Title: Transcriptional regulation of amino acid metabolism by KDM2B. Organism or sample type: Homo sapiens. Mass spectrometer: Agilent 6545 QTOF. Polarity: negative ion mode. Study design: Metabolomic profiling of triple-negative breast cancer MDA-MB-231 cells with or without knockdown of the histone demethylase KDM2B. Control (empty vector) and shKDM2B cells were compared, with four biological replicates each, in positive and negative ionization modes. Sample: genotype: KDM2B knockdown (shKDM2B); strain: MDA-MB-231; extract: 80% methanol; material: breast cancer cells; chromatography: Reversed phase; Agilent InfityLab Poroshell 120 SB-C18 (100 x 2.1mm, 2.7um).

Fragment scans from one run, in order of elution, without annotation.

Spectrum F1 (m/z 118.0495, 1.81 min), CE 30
72.0074 999
74.0234 725
78.0248 621
63.0928 618

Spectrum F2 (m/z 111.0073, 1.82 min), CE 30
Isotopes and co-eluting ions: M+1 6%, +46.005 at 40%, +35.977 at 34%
111.0075 999
67.0175 656
70.0066 440
103.6933 72
72.1880 72
102.3377 64

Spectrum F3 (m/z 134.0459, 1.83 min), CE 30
134.0466 999
107.0350 186
75.0074 144
87.0075 101

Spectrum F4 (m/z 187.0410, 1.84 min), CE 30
187.0407 999
115.0192 155
75.0074 96
96.9683 79
89.0233 79
114.0229 30
128.0331 26
100.0068 24
78.9574 17

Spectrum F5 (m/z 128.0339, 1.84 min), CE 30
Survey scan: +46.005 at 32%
69.9332 999
128.0344 440
85.4948 172
56.4990 170
71.4285 169
69.6038 168
60.7748 167
113.6967 166
83.2825 150

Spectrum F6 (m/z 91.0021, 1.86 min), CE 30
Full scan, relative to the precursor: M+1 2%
72.0712 999
72.9916 692

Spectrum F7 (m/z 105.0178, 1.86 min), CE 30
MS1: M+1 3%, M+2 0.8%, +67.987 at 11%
105.0178 999
72.9916 606
59.0125 157
75.0074 121

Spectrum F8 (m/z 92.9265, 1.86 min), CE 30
92.9266 999
72.1287 88
72.8239 43
52.1710 35

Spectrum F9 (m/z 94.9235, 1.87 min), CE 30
94.9235 999
71.6356 107
51.4215 71
73.3848 62
73.8521 60
57.1479 55

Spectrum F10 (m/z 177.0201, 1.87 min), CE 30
78.9574 999
158.9247 364
101.0036 191
146.0259 64

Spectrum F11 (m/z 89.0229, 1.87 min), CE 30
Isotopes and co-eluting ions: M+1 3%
89.0233 999
71.0123 42
87.0075 27
75.6330 12
74.4492 12
74.2814 11
62.3600 11
60.2741 10
54.8645 10

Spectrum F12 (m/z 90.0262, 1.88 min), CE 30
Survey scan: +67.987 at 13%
90.0259 999
71.0124 319
87.0075 261
69.9454 130
72.9916 82

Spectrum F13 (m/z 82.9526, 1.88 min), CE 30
82.9526 999
66.9576 49

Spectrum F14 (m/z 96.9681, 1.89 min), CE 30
78.9574 999

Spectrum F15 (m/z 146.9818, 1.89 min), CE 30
89.0233 999
73.1018 432
57.9002 363
81.0144 353

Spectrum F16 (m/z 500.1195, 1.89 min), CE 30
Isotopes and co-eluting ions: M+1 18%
272.0880 999
128.0346 938
274.1043 902
145.0600 487
199.0730 451
200.0543 375
256.0946 362
464.0011 341
269.0774 328
181.0616 313
312.9474 310
209.0219 304
338.0682 266
195.0767 219
197.0557 204
500.1200 190
464.6939 188
388.0782 186
326.0971 177

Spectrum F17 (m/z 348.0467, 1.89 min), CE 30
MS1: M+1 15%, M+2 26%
200.0569 999
128.0344 813
290.0896 235
212.0556 57
170.0459 54
230.0687 54
202.0634 45
201.0592 45
258.0140 45

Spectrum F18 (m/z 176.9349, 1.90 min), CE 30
78.9574 999
176.9346 473
158.9246 373
101.0035 240
146.0257 115
133.0307 47
175.0037 41

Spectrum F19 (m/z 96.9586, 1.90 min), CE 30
78.9574 999
96.9584 846

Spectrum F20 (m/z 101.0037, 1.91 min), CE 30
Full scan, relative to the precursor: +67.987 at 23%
101.0035 999
69.9177 403
73.0283 145
71.0123 140
59.0120 110
62.8997 87

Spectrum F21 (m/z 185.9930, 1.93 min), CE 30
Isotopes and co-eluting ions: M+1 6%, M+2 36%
128.0344 999
185.9921 66

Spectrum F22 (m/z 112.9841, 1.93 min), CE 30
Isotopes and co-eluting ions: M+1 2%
68.9942 999
70.4952 46

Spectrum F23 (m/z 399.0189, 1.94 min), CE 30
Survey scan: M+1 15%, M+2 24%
128.0343 999
279.0590 317
247.9946 202
96.9583 185
226.0154 77
182.0244 62
328.0608 48
126.0542 44

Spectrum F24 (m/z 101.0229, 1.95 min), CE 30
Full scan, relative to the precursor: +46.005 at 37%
57.9968 999
71.9003 635
57.0333 612

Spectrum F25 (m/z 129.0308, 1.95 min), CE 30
87.9801 999
92.0552 845

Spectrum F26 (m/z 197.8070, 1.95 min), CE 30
197.8082 999
162.8381 823
160.8404 309
129.0382 304
128.0344 110
78.9575 87
130.0392 46

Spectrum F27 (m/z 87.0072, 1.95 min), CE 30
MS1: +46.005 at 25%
87.0074 999
71.7012 371
62.6836 170
78.4778 142

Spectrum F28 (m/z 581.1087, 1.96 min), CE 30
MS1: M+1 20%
279.0592 999
128.0343 775
280.0658 47

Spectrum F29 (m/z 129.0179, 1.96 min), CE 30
69.8795 999
73.0200 165
71.0651 148

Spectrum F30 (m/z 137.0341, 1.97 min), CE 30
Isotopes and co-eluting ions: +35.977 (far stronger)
93.0441 999
70.2723 915
97.7217 450
92.5641 289
107.8653 283
67.3516 277
76.8542 275
106.7792 274
87.7434 259
90.2882 248
84.7470 245

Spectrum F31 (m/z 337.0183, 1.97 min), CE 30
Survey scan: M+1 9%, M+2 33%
128.0343 999
185.9920 960
279.0591 74

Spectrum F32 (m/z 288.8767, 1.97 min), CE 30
160.8403 999
128.0344 585
200.0570 318
157.8621 82
125.8717 56

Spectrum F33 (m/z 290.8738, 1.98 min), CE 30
128.0344 999
162.8379 900
200.0569 420
129.0380 71
201.0590 53
170.0461 47
159.8595 43

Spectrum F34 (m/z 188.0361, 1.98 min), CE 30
128.0344 999
129.0381 93
82.0282 88

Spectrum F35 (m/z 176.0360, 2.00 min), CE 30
78.9574 999
158.9247 370
101.0036 278
146.0258 220
100.0078 71
133.0294 42

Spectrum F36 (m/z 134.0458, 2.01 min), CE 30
134.0465 999
75.0074 120
107.0350 115
71.7957 85
90.5116 71
66.5808 70
65.2275 70
63.4268 62

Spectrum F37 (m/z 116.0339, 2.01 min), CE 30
98.0230 999
73.0283 905
99.9253 904
71.9848 601

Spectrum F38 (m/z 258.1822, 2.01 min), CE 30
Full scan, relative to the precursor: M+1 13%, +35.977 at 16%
258.1831 999
128.0345 676
214.1922 461
130.0857 205
129.0381 127
211.9886 107
115.0190 40
215.1947 38

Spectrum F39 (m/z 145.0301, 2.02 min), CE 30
145.0300 999
87.0244 269
101.0036 235
128.9518 135

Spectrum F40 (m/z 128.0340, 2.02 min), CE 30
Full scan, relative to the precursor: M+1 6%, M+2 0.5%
128.0342 999
71.1191 70
56.5107 38
117.9182 37
58.8610 33
89.1325 33
124.3850 33
56.2233 32

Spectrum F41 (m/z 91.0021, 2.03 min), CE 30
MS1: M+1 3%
72.0700 999
81.1640 994

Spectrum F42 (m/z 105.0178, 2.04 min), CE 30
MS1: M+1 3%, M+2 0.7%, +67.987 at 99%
105.0180 999
72.9917 614
75.0074 198
59.0125 170
92.0669 44

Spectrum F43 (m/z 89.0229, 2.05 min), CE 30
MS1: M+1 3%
89.0233 999
71.0123 28
87.0075 23
82.0732 10
55.9853 8

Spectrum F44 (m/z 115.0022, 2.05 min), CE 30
71.0123 999
115.0027 180
63.9087 126
67.0215 115

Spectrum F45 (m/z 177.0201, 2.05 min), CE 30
78.9574 999
158.9247 379
101.0036 257
146.0257 74
175.0036 50

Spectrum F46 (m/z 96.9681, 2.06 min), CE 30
78.9574 999

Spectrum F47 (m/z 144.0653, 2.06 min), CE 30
87.0244 999
102.0545 621
101.0036 490
131.0778 377
100.0752 357

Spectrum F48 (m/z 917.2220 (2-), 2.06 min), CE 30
306.0786 999
272.0877 365
611.1389 358
254.0777 141
304.0616 122
307.0827 119
338.0506 106
143.0451 98
128.0340 84
612.1465 72
288.0663 64
160.0058 61
179.0450 57
210.0865 44

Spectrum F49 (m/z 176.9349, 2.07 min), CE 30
78.9574 999
176.9347 500
158.9247 363
101.0036 261
146.0260 87
133.0293 55
175.0040 52
100.0077 45

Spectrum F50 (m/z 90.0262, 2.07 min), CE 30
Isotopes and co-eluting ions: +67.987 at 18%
90.0261 999
71.0123 512
87.0075 285
72.9916 137

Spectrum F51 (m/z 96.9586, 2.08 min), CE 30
78.9574 999
96.9584 746
